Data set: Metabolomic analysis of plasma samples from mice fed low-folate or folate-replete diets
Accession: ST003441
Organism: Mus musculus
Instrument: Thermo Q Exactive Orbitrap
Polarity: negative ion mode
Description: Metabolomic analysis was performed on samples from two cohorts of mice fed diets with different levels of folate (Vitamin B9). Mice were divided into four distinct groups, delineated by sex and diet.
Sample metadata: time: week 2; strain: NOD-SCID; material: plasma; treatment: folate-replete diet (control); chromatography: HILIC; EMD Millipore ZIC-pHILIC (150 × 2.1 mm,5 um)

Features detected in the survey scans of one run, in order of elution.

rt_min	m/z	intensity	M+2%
10.19	192.989	1.1e5	-
10.19	254.035	9.4e4	-
10.19	404.939	4.6e4	-
10.19	204.052	4.0e4	-
10.21	170.834	7.3e4	-
10.21	168.837	4.5e4	-
10.21	335.063	4.4e4	-
10.21	218.811	3.8e4	-
10.23	208.935	2.7e5	-
10.23	286.913	1.7e5	-
10.23	268.087	9.9e4	-
10.23	74.994	3.8e4	-
10.25	308.099	6.4e4	-
10.25	316.982	4.1e4	-
10.27	210.932	1.2e5	-
10.27	277.057	8.7e4	-
10.27	288.910	6.5e4	-
10.27	284.137	5.7e4	-
10.29	173.958	3.1e5	-
10.29	292.892	2.5e5	-
10.29	73.030	1.5e5	-
10.29	310.903	1.5e5	-
10.29	155.947	1.5e5	-
10.29	233.925	1.3e5	-
10.29	370.870	5.8e4	-
10.29	467.142	5.2e4	-
10.29	180.959	5.0e4	-
10.29	312.061	4.9e4	-
10.29	235.954	3.8e4	-
10.29	340.051	3.6e4	-
10.29	294.889	3.5e4	-
10.31	296.087	4.4e5	-
10.31	174.955	2.2e5	-
10.31	112.041	1.9e5	-
10.31	232.011	1.4e5	-
10.31	256.094	1.2e5	-
10.31	318.069	1.2e5	-
10.31	78.959	9.2e4	-
10.31	503.163	5.7e4	-
10.31	411.091	4.9e4	-
10.31	275.102	3.7e4	-
10.33	166.015	2.9e5	-
10.33	210.029	2.6e5	-
10.33	122.025	1.7e5	-
10.33	357.105	1.6e5	-
10.33	190.018	1.1e5	-
10.33	292.768	4.6e4	-
10.33	363.984	4.3e4	-
10.33	301.879	4.1e4	-
10.33	396.866	4.0e4	-
10.35	203.068	2.4e5	-
10.35	185.057	2.3e5	-
10.35	133.015	9.8e4	-
10.35	225.050	8.2e4	-
10.35	406.903	5.1e4	-
10.35	192.019	4.4e4	-
10.35	141.067	4.4e4	-
10.37	193.036	3.4e5	-
10.37	336.899	1.9e5	-
10.39	175.025	3.0e5	-
10.39	251.004	1.6e5	-
10.39	328.982	1.0e5	-
10.39	325.114	8.7e4	-
10.39	243.099	8.0e4	-
10.39	103.004	6.6e4	-
10.39	296.039	5.6e4	-
10.39	293.892	5.1e4	-
10.39	114.902	5.0e4	-
10.39	250.008	4.6e4	-
10.39	94.978	3.6e4	-
10.39	338.896	3.6e4	-
10.41	398.973	3.8e4	-
10.41	327.986	3.5e4	-
10.41	147.024	3.4e4	-
10.43	96.978	1.9e5	-
10.43	222.008	1.5e5	-
10.43	140.966	3.9e4	-
10.45	156.944	1.2e5	-
10.45	188.940	8.2e4	-
10.45	220.937	7.2e4	-
10.45	294.766	6.6e4	-
10.45	168.991	6.3e4	-
10.45	258.039	3.9e4	-
10.45	296.764	3.7e4	-
10.45	311.902	3.5e4	-
10.45	172.026	3.5e4	-
10.47	162.961	1.2e5	-
10.47	276.932	1.0e5	-
10.47	134.973	9.5e4	-
10.47	228.932	8.3e4	-
10.47	260.024	6.8e4	-
10.47	222.916	5.9e4	-
10.47	140.978	5.6e4	-
10.47	337.899	5.1e4	-
10.47	220.808	4.1e4	-
10.49	234.922	8.6e4	-
10.49	204.914	6.3e4	-
10.49	320.896	5.9e4	-
10.51	205.833	3.1e5	-
10.51	257.925	7.2e4	-
10.51	174.962	5.3e4	-
10.51	313.932	4.5e4	-
10.51	380.863	4.2e4	-
10.51	234.933	4.0e4	-
10.53	85.030	2.5e5	-
10.53	442.963	2.2e5	10
10.53	198.955	1.8e5	-
10.53	194.940	1.3e5	-
10.53	298.914	9.9e4	-
10.53	83.014	8.4e4	-
10.53	389.986	8.4e4	-
10.53	358.881	8.3e4	-
10.53	468.960	8.2e4	-
10.53	206.047	7.4e4	-
10.53	408.993	6.1e4	-
10.53	335.903	5.7e4	-
10.53	460.974	4.5e4	-
10.53	134.961	4.5e4	-
10.53	206.950	3.7e4	-
10.55	390.982	3.0e5	-
10.55	207.831	1.3e5	-
10.55	122.968	9.3e4	-
10.55	280.903	7.5e4	-
10.55	520.940	6.8e4	-
10.55	294.994	6.7e4	-
10.55	156.955	6.0e4	-
10.55	130.999	5.0e4	-
10.55	192.974	3.6e4	-
10.55	312.012	3.5e4	-
10.55	275.032	3.4e4	-
10.57	209.031	4.1e5	-
10.57	111.009	3.3e5	-
10.57	258.921	2.8e5	-
10.57	253.050	1.2e5	-
10.57	255.060	7.2e4	-
10.57	188.986	6.6e4	-
10.57	313.005	5.1e4	-
10.57	259.921	4.4e4	-
10.59	203.835	3.2e5	-
10.59	260.126	3.1e5	-
10.59	95.980	2.6e5	-
10.59	99.009	2.2e5	-
10.59	307.152	1.4e5	-
10.59	284.974	1.0e5	-
10.59	231.051	8.1e4	-
10.59	364.986	7.7e4	-
10.59	152.981	7.7e4	-
10.59	282.108	7.4e4	-
10.59	300.992	6.0e4	-
10.61	233.078	4.3e5	-
10.61	265.006	1.3e5	-
10.61	328.926	5.0e4	-
10.63	80.965	3.2e5	-
10.63	241.013	1.2e5	-
10.63	197.958	5.2e4	-
10.65	247.031	4.2e5	-
10.65	243.024	4.0e5	-
10.65	260.999	2.8e5	-
10.65	120.013	1.4e5	-
10.65	269.013	1.1e5	-
10.65	249.027	4.8e4	-
10.65	245.020	4.0e4	-
10.65	77.970	3.4e4	-
10.67	140.012	2.2e5	-
10.67	160.025	6.7e4	-
10.67	124.020	6.4e4	-
10.67	182.970	5.2e4	-
10.67	272.961	5.1e4	-
10.67	101.021	5.0e4	-
10.67	318.980	3.9e4	-
10.69	166.997	3.5e5	-
10.69	206.989	1.4e5	-
10.69	105.038	1.3e5	-
10.69	313.018	1.0e5	-
10.69	343.980	1.0e5	-
10.69	332.993	5.3e4	-
10.69	356.982	3.9e4	-
10.71	344.977	3.9e5	6
10.71	150.031	3.0e5	-
10.71	396.958	1.5e5	-
10.71	326.966	7.6e4	-
10.71	242.913	7.5e4	-
10.71	474.935	5.3e4	-
10.71	410.970	3.5e4	-
10.71	356.103	3.5e4	-
10.73	78.959	1.1e5	-
10.73	296.123	9.4e4	-
10.73	266.999	4.2e4	-
10.73	233.947	4.1e4	-
10.75	422.954	1.3e5	-
10.75	244.911	5.8e4	-
10.75	404.944	3.8e4	-
10.75	217.120	3.4e4	-
10.77	274.141	3.9e5	-
10.77	260.089	1.8e5	-
10.77	264.973	7.0e4	-
10.77	286.956	6.3e4	-
10.77	500.931	4.3e4	-
10.79	229.012	1.8e5	-
10.79	372.972	1.8e5	-
